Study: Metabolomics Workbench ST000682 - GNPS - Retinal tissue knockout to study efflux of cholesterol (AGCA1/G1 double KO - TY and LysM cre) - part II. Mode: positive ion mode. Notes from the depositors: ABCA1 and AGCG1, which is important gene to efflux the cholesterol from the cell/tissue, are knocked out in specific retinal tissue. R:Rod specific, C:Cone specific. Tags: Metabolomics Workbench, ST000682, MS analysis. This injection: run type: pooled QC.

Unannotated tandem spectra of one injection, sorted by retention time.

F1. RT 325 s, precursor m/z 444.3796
57.0726   15 | 59.0641   14 | 121.1032   17 | 129.0640   8 | 139.1115   32 | 143.1162   13 | 143.1527   47 | 149.0235   93
185.1153   31 | 203.1285   100 | 205.0843   18 | 219.1904   5 | 261.1341   7 | 309.2784   7 | 313.1569   33 | 313.2229   6
313.3326   4 | 315.2557   30 | 395.3438   5 | 409.3902   6 | 413.3492   6 | 427.3776   86 | 444.3766   8

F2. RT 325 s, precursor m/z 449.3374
59.0629   100 | 149.0225   7 | 203.1273   19 | 315.2531   5 | 427.3780   14 | 449.3421   29

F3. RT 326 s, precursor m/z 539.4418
59.0622   18 | 149.0230   8 | 203.1277   28 | 307.1116   5 | 315.2590   7 | 363.1623   6 | 419.2305   5 | 427.3782   32
431.3806   4 | 449.3419   100 | 449.4063   6 | 475.3026   8 | 492.4212   6

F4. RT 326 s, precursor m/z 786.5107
184.0727   26 | 427.3773   3 | 449.3439   10 | 601.5163   30 | 645.4859   59 | 704.5193   63 | 728.5142   4 | 786.5106   100

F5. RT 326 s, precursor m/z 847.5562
313.2732   8 | 599.5018   100 | 601.5184   6 | 645.4883   13 | 704.5248   6 | 771.5194   9 | 786.5037   19 | 788.5397   22

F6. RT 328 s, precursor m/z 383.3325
55.0011   2 | 57.0702   2 | 59.0587   7 | 81.0686   10 | 121.1033   5 | 123.1159   7 | 145.0985   3 | 157.0967   6
177.1617   4 | 239.1800   5 | 301.1425   25 | 301.1574   4 | 366.2005   4 | 366.3640   13 | 383.3297   100

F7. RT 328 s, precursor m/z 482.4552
149.0213   5 | 165.0898   29 | 191.1031   4 | 203.1290   4 | 252.2639   7 | 264.2682   81 | 282.2763   8 | 301.1401   11
383.2566   6 | 383.3365   37 | 429.2206   6 | 429.3757   100 | 447.3392   9 | 447.3552   9 | 447.4106   5 | 464.4460   61

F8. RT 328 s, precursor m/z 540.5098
165.0893   11 | 191.1059   6 | 252.2638   5 | 264.2687   100 | 282.2845   13 | 301.1445   11 | 383.3279   24 | 427.3205   6
427.3730   6 | 429.2285   10 | 429.3735   73 | 447.3500   8 | 464.4471   69 | 482.4669   16 | 523.4170   7

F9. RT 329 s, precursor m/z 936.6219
184.0729   12 | 804.5557   8 | 878.5685   100 | 936.6219   30

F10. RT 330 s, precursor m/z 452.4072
71.0915   4 | 182.1201   38 | 417.3167   11 | 452.4060   100

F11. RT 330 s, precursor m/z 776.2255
133.0855   3 | 149.0411   2 | 149.0512   3 | 167.0579   7 | 168.0005   2 | 182.1171   27 | 184.0750   2 | 207.0315   2
223.0616   4 | 223.0719   6 | 239.1486   3 | 267.0109   3 | 285.0059   3 | 297.0842   14 | 299.0624   24 | 315.0934   2
341.0175   8 | 355.0723   37 | 359.0258   13 | 369.9327   3 | 371.1028   44 | 373.0852   7 | 389.1081   3 | 429.0883   19
435.3757   4 | 445.1246   32 | 452.4189   32 | 503.1140   19 | 519.1492   5 | 698.6194   3 | 741.1730   2 | 741.1904   15
776.2344   100

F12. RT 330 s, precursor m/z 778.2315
167.0549   5 | 182.1194   11 | 184.0729   17 | 223.0622   12 | 225.0423   4 | 285.0108   10 | 297.0797   10 | 299.0629   28
355.0727   54 | 357.0772   5 | 359.0313   18 | 371.1043   64 | 372.1009   7 | 373.0970   13 | 415.0343   4 | 429.0893   22
431.0810   5 | 445.1160   33 | 447.1140   10 | 452.4052   28 | 503.1027   16 | 519.1363   5 | 741.1941   12 | 741.2343   4
743.2023   4 | 776.2337   100 | 776.5250   23 | 778.2343   54

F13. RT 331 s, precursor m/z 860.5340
184.0732   17 | 675.5327   10 | 805.5610   100 | 860.5445   11

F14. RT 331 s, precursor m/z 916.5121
184.0736   12 | 185.0764   4 | 857.4488   8 | 881.5817   100

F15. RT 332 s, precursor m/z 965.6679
184.0734   9 | 857.4526   19 | 878.5715   98 | 881.5807   70 | 916.5285   100 | 965.6683   5

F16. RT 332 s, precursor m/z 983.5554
184.0734   5 | 857.4571   8 | 878.5728   100 | 881.5812   28 | 901.5581   11 | 916.5255   43 | 983.5643   16

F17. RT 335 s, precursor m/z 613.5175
203.1796   1 | 253.2518   1 | 269.2274   1 | 327.0791   1 | 327.2895   11 | 335.1280   1 | 381.3003   1 | 383.1405   3
439.2038   8 | 495.2662   6 | 551.3278   15 | 553.3347   1 | 568.3564   1 | 611.5638   1 | 613.5195   100

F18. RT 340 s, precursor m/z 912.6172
717.4855   33 | 727.5604   19 | 815.4603   15 | 854.5686   25 | 858.5045   100

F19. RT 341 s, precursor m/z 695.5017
219.1754   10 | 413.3279   6 | 533.3896   6 | 580.5359   6 | 653.4427   79 | 670.4668   37 | 695.5038   100

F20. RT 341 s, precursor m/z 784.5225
184.0740   35 | 219.1748   23 | 780.5544   100

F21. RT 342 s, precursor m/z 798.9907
184.0737   8 | 219.1752   33 | 780.5532   100 | 784.5112   8 | 784.5623   17

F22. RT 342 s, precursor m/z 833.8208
184.0739   30 | 830.5710   100

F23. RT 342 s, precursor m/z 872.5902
184.0726   12 | 830.5685   100 | 833.5778   21 | 872.5786   18

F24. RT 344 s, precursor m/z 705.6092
184.0735   100 | 185.0764   31 | 186.0778   14 | 687.5689   5

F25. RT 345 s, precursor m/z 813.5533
385.2742   4 | 386.2768   4 | 628.5350   4 | 671.5037   7 | 672.5065   100 | 750.5621   10 | 792.5536   31

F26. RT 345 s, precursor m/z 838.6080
184.0735   9 | 651.5327   12 | 652.5373   18 | 653.5405   100 | 672.5072   19 | 696.5059   5 | 697.5090   47 | 780.5521   89
813.5276   19

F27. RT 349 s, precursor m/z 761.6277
184.0733   35 | 311.2582   6 | 597.4886   65 | 703.5737   100 | 706.5375   6 | 738.5209   87

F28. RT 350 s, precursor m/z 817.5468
219.1746   15 | 647.5037   100 | 688.3937   5 | 788.5229   37 | 817.5474   42

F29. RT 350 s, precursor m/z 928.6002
219.1752   22 | 470.2286   10 | 526.2881   8 | 632.3345   5 | 647.5041   41 | 651.5331   65 | 688.3946   11 | 744.4517   4
788.5248   17 | 800.5186   5 | 817.5454   100 | 911.5681   11 | 928.5983   16

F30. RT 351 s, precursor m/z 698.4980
577.5181   87 | 651.5345   100 | 681.4673   5

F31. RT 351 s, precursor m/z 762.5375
184.0736   37 | 577.5205   35 | 621.4875   48 | 756.5552   100

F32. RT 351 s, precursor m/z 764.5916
184.0732   17 | 577.5193   11 | 621.4884   16 | 706.5369   100 | 756.5578   11 | 762.5134   17 | 764.5861   29

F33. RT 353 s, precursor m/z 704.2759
184.0741   50 | 185.0772   8 | 341.3076   13 | 627.5369   100

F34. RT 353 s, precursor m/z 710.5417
184.0742   44 | 185.0768   8 | 627.5355   33 | 704.5806   100

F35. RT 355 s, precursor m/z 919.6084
341.3050   6 | 627.5353   100 | 651.5340   5 | 887.5584   19 | 904.5860   20

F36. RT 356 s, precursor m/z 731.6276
184.0734   100 | 185.0763   33 | 186.0779   14 | 581.2368   5 | 637.2945   38 | 713.5821   5

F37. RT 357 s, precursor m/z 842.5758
341.3056   18 | 627.5351   100 | 812.5428   19 | 842.5661   26

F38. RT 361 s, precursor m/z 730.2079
184.0738   61 | 705.5926   100

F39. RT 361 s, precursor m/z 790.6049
184.0733   26 | 369.3526   4 | 549.4910   5 | 565.5163   14 | 571.4727   13 | 605.5341   18 | 649.5162   14 | 695.4664   15
705.5910   74 | 730.5962   48 | 732.5534   84 | 754.5348   100

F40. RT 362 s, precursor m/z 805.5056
184.0728   23 | 603.5377   100 | 605.5387   8 | 649.5129   10 | 651.5286   8 | 695.4638   5 | 705.5927   18 | 730.5946   13
732.5504   43 | 734.5628   4 | 754.5341   32 | 775.5505   7 | 790.5714   20 | 792.5785   18
